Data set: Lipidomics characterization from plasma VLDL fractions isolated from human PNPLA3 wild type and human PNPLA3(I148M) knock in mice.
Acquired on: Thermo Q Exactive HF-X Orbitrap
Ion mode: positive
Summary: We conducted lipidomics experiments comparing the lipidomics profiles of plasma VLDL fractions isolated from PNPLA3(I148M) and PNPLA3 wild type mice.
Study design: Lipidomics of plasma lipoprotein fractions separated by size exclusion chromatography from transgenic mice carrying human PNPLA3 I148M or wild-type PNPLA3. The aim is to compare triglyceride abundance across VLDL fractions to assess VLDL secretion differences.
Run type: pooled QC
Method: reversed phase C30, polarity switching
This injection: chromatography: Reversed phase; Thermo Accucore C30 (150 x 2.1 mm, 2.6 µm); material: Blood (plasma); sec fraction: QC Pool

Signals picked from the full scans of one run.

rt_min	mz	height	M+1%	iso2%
18.50	1055.9444	6.7e5	69	29
18.50	213.1096	2.7e5	-	-
18.53	385.2925	2.9e5	-	-
18.55	241.2022	4.4e5	-	-
18.55	213.0869	3.2e5	-	-
18.56	224.8596	8.5e5	-	-
18.56	1154.2425	4.6e5	-	-
18.56	644.4949	3.6e5	-	-
18.56	240.1453	2.8e5	-	-
18.58	282.8321	1.0e6	-	-
18.58	1129.4330	1.0e6	104	-
18.58	1179.3282	8.7e5	-	-
18.58	1132.4600	5.5e5	-	-
18.58	774.6919	4.7e5	-	-
18.58	214.0499	3.2e5	-	-
18.59	527.4352	4.9e5	-	-
18.59	686.6568	3.8e5	-	-
18.59	295.2492	2.7e5	-	-
18.60	1137.2662	8.7e5	53	-
18.60	1153.2427	8.5e5	-	-
18.60	505.5091	5.7e5	-	-
18.60	393.3202	4.9e5	-	-
18.60	561.5722	4.9e5	-	-
18.60	457.2771	3.8e5	-	-
18.60	210.1795	2.8e5	-	-
18.63	344.2278	3.2e5	-	-
18.63	255.0854	2.8e5	-	-
18.63	205.0748	2.6e5	-	-
18.63	341.1933	2.1e5	-	-
18.65	399.3082	5.4e5	-	-
18.65	328.2540	5.3e5	-	-
18.65	991.8693	3.8e5	-	-
18.65	816.7048	3.1e5	-	-
18.65	409.3121	2.5e5	-	-
18.65	1058.2956	1.7e5	-	-
18.66	214.2165	3.9e5	-	-
18.66	691.6116	2.2e5	-	-
18.66	288.2532	2.1e5	-	-
18.69	644.4949	2.1e5	-	-
18.69	907.2612	2.0e5	-	-
18.69	636.6294	1.8e5	-	-
18.69	287.1466	1.7e5	-	-
18.74	365.1359	4.0e5	-	-
18.75	369.2977	2.2e5	-	-
18.75	610.1848	1.8e5	-	-
18.77	413.2662	3.7e5	-	-
18.77	1188.3209	2.0e5	-	-
18.78	1189.3205	2.5e5	110	86
18.80	285.1307	6.2e5	-	-
18.80	215.1254	4.1e5	-	-
18.80	709.6132	3.8e5	-	-
18.80	758.2225	1.9e5	-	-
18.81	679.5758	4.6e5	56	-
18.81	705.6387	3.4e5	-	-
18.81	266.1728	2.3e5	-	-
18.81	786.6846	2.0e5	-	-
18.82	376.3185	3.3e5	-	-
18.82	705.5913	1.9e5	-	-
18.82	686.2024	1.8e5	-	-
18.82	323.1826	1.8e5	-	-
18.84	250.1778	6.1e5	-	-
18.84	299.1097	4.3e5	-	-
18.84	310.2351	3.3e5	-	-
18.84	213.1097	2.8e5	-	-
18.84	283.2244	2.6e5	-	-
18.84	760.6654	2.5e5	-	-
18.84	272.1548	2.4e5	-	-
18.84	332.1491	2.3e5	-	-
18.84	551.2407	2.0e5	-	-
18.84	204.1595	1.7e5	-	-
18.86	275.1237	3.8e5	-	-
18.86	1068.3501	3.0e5	103	98
18.86	233.0792	2.8e5	-	-
18.86	1007.8646	2.3e5	-	-
18.94	223.0700	2.0e5	-	-
18.94	746.6599	1.9e5	-	-
18.96	534.5443	1.7e5	-	-
18.97	600.4685	2.6e5	-	-
19.02	702.5378	2.4e5	-	-
19.08	725.6085	7.5e5	-	-
19.08	413.2663	4.3e5	-	-
19.08	215.1254	4.1e5	-	-
19.08	341.2662	3.5e5	-	-
19.08	760.6660	2.6e5	-	-
19.08	443.1831	2.6e5	-	-
19.08	691.6119	2.3e5	-	-
19.11	266.1729	1.9e5	-	-
19.11	231.1201	1.8e5	-	-
19.12	650.6450	5.2e5	47	-
19.12	272.1548	2.5e5	-	-
19.12	672.6263	2.4e5	-	-
19.12	659.6047	1.9e5	-	-
19.13	1005.8578	9.7e5	-	-
19.13	408.3086	9.4e5	26	-
19.13	940.7399	7.6e5	67	26
19.13	679.5757	5.9e5	-	-
19.13	709.6134	4.3e5	-	-
19.13	688.6402	4.2e5	27	-
19.13	786.6850	1.9e5	-	-
19.13	240.1706	1.9e5	-	-
19.13	284.2947	1.9e5	-	-
19.13	309.2034	1.7e5	-	-
19.15	392.3134	2.6e5	-	-
19.15	571.4618	2.3e5	-	-
19.15	945.6960	2.2e5	-	-
19.16	311.2558	1.7e5	-	-
19.18	721.5851	7.6e5	44	-
19.18	990.7561	2.7e5	81	-
19.19	261.1097	7.8e5	-	-
19.19	299.1097	3.9e5	-	-
19.19	700.6064	3.4e5	-	-
19.19	350.2664	3.2e5	-	-
19.19	213.1096	2.9e5	-	-
19.19	705.5913	2.5e5	-	-
19.19	329.1934	1.8e5	-	-
19.21	285.1308	6.9e5	-	-
19.21	1017.8948	3.6e5	59	-
19.21	415.3032	2.8e5	-	-
19.21	995.9133	2.6e5	83	-
19.21	1142.3686	2.4e5	-	-
19.21	255.2179	2.0e5	-	-
19.21	551.2410	1.9e5	-	-
19.22	1143.3704	2.9e5	83	-
19.22	369.3506	1.9e5	-	-
19.31	812.6560	3.8e5	63	-
19.36	591.5652	3.0e5	-	-
19.37	916.7398	6.4e5	57	19
19.37	337.2344	1.9e5	-	-
19.37	921.6955	1.9e5	-	-
19.39	408.3086	9.0e5	-	-
19.39	679.5756	5.4e5	52	-
19.39	971.7112	5.2e5	69	-
19.39	1037.7932	1.9e5	85	-
19.39	327.1777	1.9e5	-	-
19.39	890.7238	1.8e5	78	-
19.40	413.2662	4.5e5	29	-
19.40	760.6654	2.6e5	-	-
19.40	786.6850	2.3e5	-	-
19.40	219.1449	2.2e5	-	-
19.40	409.2550	1.8e5	-	-
19.42	1016.7716	4.0e5	88	-
19.42	215.1255	3.5e5	-	-
19.43	294.1551	2.1e5	-	-
19.43	691.6120	1.7e5	-	-
19.45	685.4363	4.2e5	46	-
19.45	266.1729	1.9e5	-	-
19.45	551.2410	1.8e5	-	-
19.46	1005.8577	9.4e5	64	-
19.46	725.6086	7.5e5	21	-
19.46	443.1831	2.7e5	-	-
19.46	226.0992	2.2e5	-	-
19.48	688.6403	4.2e5	29	-
19.48	299.1098	3.9e5	-	-
19.48	722.5888	3.2e5	-	-
19.48	213.1096	2.8e5	-	-
19.48	272.1548	2.4e5	-	-
19.48	372.2802	1.7e5	-	-
19.57	223.0700	1.8e5	-	-
19.57	562.5757	1.7e5	-	-
19.58	214.1299	3.0e5	-	-
19.61	947.7110	7.3e5	68	26
19.61	1013.7931	2.5e5	81	-
19.61	1063.8092	2.2e5	-	-
19.63	997.7267	4.5e5	72	-
19.63	866.7244	3.1e5	-	-
19.64	989.8632	3.3e5	-	-
19.64	265.0035	1.7e5	-	-
19.66	215.1255	3.5e5	-	-
19.66	437.1936	1.9e5	-	-
19.67	376.3188	3.4e5	-	-
19.67	551.2411	1.7e5	-	-
19.69	1005.8581	8.3e5	69	27
19.69	413.2663	4.3e5	-	-
19.69	816.7093	3.4e5	50	-
19.69	443.3345	2.9e5	-	-
19.69	897.6956	2.5e5	56	-
19.69	786.6859	2.1e5	-	-
19.69	705.5917	1.9e5	-	-
19.69	686.4400	1.8e5	-	-
19.70	285.1309	6.0e5	-	-
19.70	867.7278	2.4e5	-	-
19.72	892.7398	8.3e5	60	26
19.72	250.1778	7.2e5	-	-
19.72	722.5894	3.2e5	-	-
19.72	680.5792	2.5e5	-	-
19.72	287.1468	1.8e5	-	-
19.73	705.6388	3.9e5	-	-
19.73	310.2352	3.7e5	-	-
19.73	409.3123	3.0e5	-	-
19.73	760.6673	2.4e5	-	-
19.73	691.6122	2.0e5	-	-
19.75	725.6089	7.0e5	-	-
19.75	213.1097	2.8e5	-	-
19.75	272.1549	2.1e5	-	-
19.75	425.2873	1.9e5	-	-
19.75	283.1873	1.7e5	-	-
19.76	311.1826	1.8e5	-	-
19.82	973.7269	9.1e5	71	22
19.82	1039.8085	3.9e5	79	-
19.86	994.7870	2.7e5	-	-
19.89	255.0750	2.3e5	-	-
19.91	408.3086	9.6e5	-	-
19.91	892.7400	9.6e5	55	-
19.91	873.6955	4.4e5	53	-
19.91	842.7243	3.9e5	-	-
19.91	989.7974	3.8e5	61	-
19.91	897.6954	3.2e5	-	-
19.91	215.1254	3.1e5	-	-
19.91	272.1549	2.2e5	-	-
19.91	313.1167	1.9e5	-	-
19.91	252.1812	1.7e5	-	-
19.92	923.7111	9.3e5	60	26
19.92	679.5755	5.5e5	-	-
19.92	374.3029	2.8e5	-	-
19.92	343.2243	1.8e5	-	-
19.92	726.6117	1.8e5	-	-
19.94	299.1098	4.0e5	-	-
19.94	647.6275	2.0e5	-	-
19.95	942.7550	4.5e5	65	-
19.95	344.1762	2.7e5	-	-
19.97	268.1399	1.9e5	-	-
19.98	725.6087	8.8e5	-	-
19.98	899.7106	6.9e5	62	23
19.98	722.5894	3.6e5	-	-
19.98	965.7922	3.4e5	-	-
19.98	760.6669	3.2e5	-	-
19.98	786.6852	1.9e5	-	-
20.00	1015.8088	1.0e6	64	26
20.00	413.2663	4.5e5	-	-
20.00	965.7014	2.8e5	-	-
20.00	285.1670	2.5e5	-	-
20.00	746.6606	2.0e5	-	-
20.00	248.1242	1.9e5	-	-
20.11	899.7106	6.4e5	61	17
20.11	252.1449	1.7e5	-	-
20.13	999.7419	3.5e5	74	-
20.13	966.7971	2.1e5	-	-
20.14	842.7238	4.6e5	58	-
20.14	873.6955	4.6e5	60	-
20.14	310.2352	3.8e5	-	-
20.14	923.7112	2.3e5	84	-
20.14	939.7773	1.9e5	-	-
20.16	215.1254	4.0e5	-	-
20.16	413.2660	4.0e5	-	-
20.16	973.7266	3.7e5	71	-
20.16	406.3290	3.0e5	-	-
20.16	517.2567	2.7e5	-	-
20.16	986.8896	2.5e5	-	-
20.16	713.6567	1.9e5	-	-
20.16	294.1552	1.8e5	-	-
20.17	299.1097	4.2e5	-	-
20.17	213.1096	3.0e5	-	-
20.17	739.5723	2.7e5	-	-
20.17	283.2244	2.5e5	-	-
20.17	257.1607	1.9e5	-	-
20.17	266.1728	1.8e5	-	-
20.19	721.5858	7.7e5	47	-
20.19	688.6401	4.0e5	-	-
20.19	409.3120	2.7e5	-	-
20.19	760.6668	2.6e5	-	-
20.19	680.5787	2.4e5	-	-
20.19	941.7010	1.9e5	-	-
20.19	390.2979	1.8e5	-	-
20.19	990.8663	1.8e5	-	-
20.20	818.7239	1.1e6	58	20
20.20	285.1307	7.0e5	-	-
20.20	991.8093	6.9e5	56	33
20.20	215.0791	3.4e5	-	-
20.20	823.6795	3.3e5	53	-
20.20	906.7547	2.7e5	86	-
20.20	932.7715	2.3e5	-	-
20.20	372.2803	2.0e5	-	-
20.22	792.7085	4.7e5	61	-
20.22	877.7837	2.5e5	-	-
20.22	248.1241	1.9e5	-	-
20.23	686.2025	1.7e5	-	-
20.27	307.2490	1.9e5	-	-
20.30	665.5998	2.1e5	-	-
20.32	941.7923	8.8e5	58	19
20.32	891.6840	2.0e5	-	-
20.33	975.7423	8.5e5	65	28
20.33	1041.8238	4.6e5	66	-
20.33	880.7187	1.8e5	-	-
20.35	965.7922	5.9e5	73	-
20.35	949.7265	5.3e5	72	-
20.35	281.1721	1.7e5	-	-
20.36	688.6399	4.0e5	-	-
20.36	997.8049	3.3e5	-	-
20.36	619.5963	2.7e5	-	-
20.36	1015.8104	2.1e5	-	-
20.36	232.1545	1.9e5	-	-
20.36	323.1453	1.8e5	-	-
20.38	287.1466	1.8e5	-	-
20.39	1005.8580	1.0e6	-	-
20.39	721.5858	6.2e5	61	-
20.39	849.6949	5.1e5	68	-
20.39	705.6387	4.5e5	-	-
20.39	215.1254	3.6e5	-	-
20.39	917.6995	3.6e5	53	-
20.39	310.2350	3.5e5	-	-
20.39	915.7774	2.7e5	67	-
20.39	409.3120	2.5e5	-	-
20.39	786.6857	2.2e5	-	-
20.39	345.1884	2.2e5	-	-
20.39	279.1815	2.1e5	-	-
20.39	221.1013	2.0e5	-	-
20.39	390.2980	1.9e5	-	-
20.39	266.1727	1.9e5	-	-
20.41	882.7553	2.8e5	70	-
20.41	272.1547	2.3e5	-	-
20.43	868.7396	3.8e5	62	-
20.43	254.1610	1.7e5	-	-
20.43	309.1305	1.7e5	-	-
20.45	617.6348	2.0e5	-	-
20.46	875.7565	1.7e5	-	-
20.48	967.7175	3.4e5	50	-
20.48	453.3982	1.8e5	-	-
20.49	931.9184	2.4e5	-	-
20.49	236.6913	1.8e5	-	-
20.49	214.1801	1.8e5	-	-
20.51	968.9167	6.9e5	70	-
20.51	832.7397	3.5e5	67	-
20.51	996.8012	3.0e5	100	-
20.51	909.7746	2.9e5	-	-
20.52	941.7918	1.0e6	65	26
20.52	963.8152	4.0e5	-	-
20.52	230.1873	3.7e5	-	-
20.52	973.8671	3.0e5	69	-
20.52	230.4383	2.2e5	-	-
20.52	230.1948	2.2e5	-	-
20.52	976.7992	2.0e5	-	-
20.52	224.1502	1.8e5	-	-
20.52	230.4454	1.7e5	-	-
20.54	941.7033	5.6e5	65	32
20.54	974.8061	4.0e5	-	-
20.55	392.3133	3.3e5	-	-
20.55	759.6737	2.2e5	-	-
20.55	806.7243	1.9e5	-	-
20.55	219.0859	1.8e5	-	-
20.57	408.3085	8.3e5	32	-
20.57	413.2661	3.6e5	-	-
20.57	986.8900	2.4e5	-	-
20.57	786.6867	2.1e5	-	-
20.57	452.3582	1.8e5	-	-
20.58	884.7711	9.3e5	74	-
20.58	725.6081	8.9e5	-	-
20.58	1006.8620	6.1e5	-	-
20.58	679.5757	4.1e5	58	-
20.58	863.7112	3.0e5	-	-
20.58	350.2664	3.0e5	-	-
20.58	709.6132	2.9e5	-	-
20.58	551.2408	2.5e5	-	-
20.58	760.6663	2.3e5	-	-
20.58	889.7255	2.2e5	-	-
20.58	276.1192	2.2e5	-	-
20.58	266.1729	2.0e5	-	-
20.58	989.8647	2.0e5	-	-
20.58	204.1595	1.8e5	-	-
20.58	385.2927	1.8e5	-	-
20.58	323.1455	1.7e5	-	-
20.59	268.1021	2.2e5	-	-
20.63	295.2129	1.9e5	-	-
20.67	466.3756	1.8e5	-	-
20.68	934.7859	3.6e5	-	-
20.70	207.0852	2.5e5	-	-
20.70	943.7166	2.5e5	76	-
20.71	794.7230	7.5e5	56	-
20.71	908.7706	5.1e5	82	-
20.71	825.6952	4.7e5	-	-
20.71	917.7006	3.8e5	70	-
20.71	998.8172	3.6e5	90	-
20.71	746.6604	2.6e5	-	-
20.71	369.3505	2.5e5	-	-
20.71	354.3367	2.3e5	-	-
20.71	224.1875	2.3e5	-	-
20.71	265.2386	2.1e5	-	-
20.71	224.1943	1.8e5	-	-
20.73	972.8016	1.0e6	72	-
20.73	882.7541	3.1e5	-	-
20.73	939.8129	2.7e5	-	-
20.73	760.6689	2.6e5	-	-
20.73	1071.9394	2.1e5	-	-
20.73	725.6879	2.1e5	-	-
20.73	266.1474	1.7e5	-	-
20.74	364.3421	3.2e5	-	-
20.74	249.1708	2.2e5	-	-
20.76	231.1591	3.4e5	-	-
20.76	867.6847	2.9e5	81	-
20.76	889.7990	2.6e5	-	-
20.76	211.6841	2.3e5	-	-
20.76	291.2538	1.8e5	-	-
20.76	659.6026	1.7e5	-	-
20.77	738.6037	2.6e5	71	-
20.79	826.6982	2.6e5	-	-
20.80	891.7765	2.7e5	-	-
20.80	265.1658	2.3e5	-	-
20.82	325.1983	2.0e5	-	-
20.83	919.7150	5.8e5	51	-
20.83	224.6983	4.3e5	-	-
20.83	224.9489	2.6e5	-	-
